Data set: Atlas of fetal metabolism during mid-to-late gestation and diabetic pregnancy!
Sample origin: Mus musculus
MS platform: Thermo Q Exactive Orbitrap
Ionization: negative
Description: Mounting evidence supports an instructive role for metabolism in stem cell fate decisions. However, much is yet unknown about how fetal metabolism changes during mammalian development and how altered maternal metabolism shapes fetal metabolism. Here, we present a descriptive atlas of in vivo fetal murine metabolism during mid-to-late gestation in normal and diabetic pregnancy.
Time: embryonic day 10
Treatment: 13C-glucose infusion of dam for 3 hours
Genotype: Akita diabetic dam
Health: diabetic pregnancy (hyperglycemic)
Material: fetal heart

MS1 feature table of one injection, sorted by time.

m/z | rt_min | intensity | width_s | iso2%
250.0365 | 3.01 | 1.2e5 | 157 | -
315.1347 | 3.01 | 9.9e4 | 85 | -
177.0219 | 3.01 | 5.2e4 | 29 | -
185.0273 | 3.01 | 4.1e4 | 73 | -
283.1186 | 3.01 | 3.8e4 | 35 | -
93.0164 | 3.01 | 2.5e4 | 76 | -
151.0155 | 3.06 | 1.5e5 | 38 | -
162.0299 | 3.06 | 7.0e4 | 32 | -
227.0667 | 3.06 | 6.8e4 | 41 | -
79.9556 | 3.06 | 6.0e4 | 13 | -
362.0660 | 3.06 | 5.6e4 | 16 | -
155.1068 | 3.06 | 5.5e4 | 16 | -
197.9624 | 3.06 | 2.9e4 | 22 | -
297.0978 | 3.06 | 2.4e4 | 22 | -
182.9376 | 3.12 | 1.6e5 | 13 | -
80.9639 | 3.12 | 8.1e4 | 119 | -
242.1758 | 3.12 | 4.1e4 | 29 | -
89.0413 | 3.12 | 3.7e4 | 83 | -
156.0656 | 3.12 | 3.7e4 | 108 | -
138.0185 | 3.17 | 3.4e5 | 41 | -
182.9913 | 3.17 | 1.5e5 | 19 | -
217.0033 | 3.17 | 4.7e4 | 48 | -
180.0293 | 3.17 | 4.2e4 | 51 | -
230.1475 | 3.17 | 2.9e4 | 22 | -
195.0415 | 3.17 | 2.4e4 | 16 | -
97.0282 | 3.17 | 2.0e4 | 22 | -
204.0659 | 3.22 | 1.7e5 | 42 | -
198.9535 | 3.22 | 1.2e5 | 104 | -
98.0235 | 3.22 | 8.4e4 | 95 | -
162.0762 | 3.22 | 6.9e4 | 32 | -
188.0342 | 3.22 | 3.4e4 | 48 | -
258.1457 | 3.22 | 2.8e4 | 19 | -
203.0555 | 3.22 | 2.7e4 | 92 | -
77.0132 | 3.22 | 2.6e4 | 205 | -
483.2751 | 3.22 | 2.0e4 | 19 | -
94.9906 | 3.22 | 2.0e4 | 29 | -
100.0392 | 3.22 | 1.8e4 | 25 | -
136.9903 | 3.27 | 8.8e4 | 32 | -
353.1021 | 3.27 | 6.5e4 | 29 | -
217.1188 | 3.27 | 5.4e4 | 41 | -
136.0392 | 3.27 | 4.6e4 | 41 | -
214.0095 | 3.27 | 3.6e4 | 48 | -
105.0431 | 3.27 | 2.6e4 | 13 | -
185.0083 | 3.27 | 2.5e4 | 19 | -
197.0814 | 3.27 | 2.1e4 | 25 | -
154.0135 | 3.33 | 1.5e5 | 35 | -
207.0655 | 3.33 | 1.3e5 | 32 | -
213.5133 | 3.33 | 1.0e5 | 60 | -
252.0874 | 3.33 | 4.4e4 | 51 | -
186.0397 | 3.33 | 3.1e4 | 54 | -
105.0544 | 3.33 | 2.3e4 | 61 | -
477.1766 | 3.33 | 2.2e4 | 22 | -
94.0286 | 3.33 | 2.0e4 | 35 | -
160.9483 | 3.33 | 1.9e4 | 38 | -
142.9974 | 3.38 | 9.5e4 | 19 | -
238.1082 | 3.38 | 6.4e4 | 126 | -
239.0162 | 3.38 | 6.1e4 | 35 | -
160.0143 | 3.38 | 3.4e4 | 22 | -
325.1071 | 3.38 | 2.9e4 | 48 | -
138.9863 | 3.38 | 2.6e4 | 48 | -
132.9282 | 3.38 | 2.1e4 | 51 | -
103.0423 | 3.38 | 1.9e4 | 13 | -
155.0340 | 3.38 | 1.7e4 | 16 | -
171.0766 | 3.38 | 1.6e4 | 29 | -
204.9127 | 3.38 | 1.6e4 | 76 | -
139.0138 | 3.43 | 1.6e5 | 38 | -
266.0894 | 3.43 | 1.3e5 | 44 | -
184.9683 | 3.43 | 6.4e4 | 35 | -
163.0704 | 3.43 | 3.6e4 | 42 | -
262.0669 | 3.43 | 3.2e4 | 45 | -
152.0706 | 3.43 | 2.6e4 | 214 | -
156.0040 | 3.43 | 2.4e4 | 25 | -
359.0301 | 3.43 | 2.4e4 | 38 | -
116.9273 | 3.43 | 2.2e4 | 60 | -
309.0955 | 3.43 | 1.8e4 | 22 | -
358.8803 | 3.43 | 1.7e4 | 22 | -
141.0545 | 3.43 | 1.4e4 | 26 | -
198.0037 | 3.49 | 1.5e5 | 13 | -
182.0088 | 3.49 | 6.8e4 | 16 | -
128.0091 | 3.49 | 6.0e4 | 19 | -
212.0017 | 3.49 | 3.7e4 | 19 | -
179.0342 | 3.49 | 3.5e4 | 29 | -
518.2171 | 3.49 | 3.1e4 | 57 | -
218.1134 | 3.49 | 2.9e4 | 25 | -
223.0755 | 3.49 | 2.4e4 | 32 | -
485.1996 | 3.49 | 2.1e4 | 16 | -
128.9406 | 3.49 | 2.1e4 | 13 | -
141.0181 | 3.49 | 1.4e4 | 44 | -
240.1432 | 3.49 | 1.3e4 | 25 | -
200.0016 | 3.54 | 2.3e5 | 32 | -
114.0548 | 3.54 | 2.1e5 | 57 | -
90.0176 | 3.54 | 1.4e5 | 38 | -
132.0113 | 3.54 | 6.8e4 | 48 | -
163.0173 | 3.54 | 5.5e4 | 41 | -
163.0265 | 3.54 | 3.2e4 | 41 | -
215.0669 | 3.54 | 2.9e4 | 45 | -
203.0206 | 3.54 | 2.6e4 | 32 | -
288.0714 | 3.54 | 2.5e4 | 38 | -
128.0706 | 3.54 | 2.5e4 | 48 | -
218.0943 | 3.54 | 2.2e4 | 29 | -
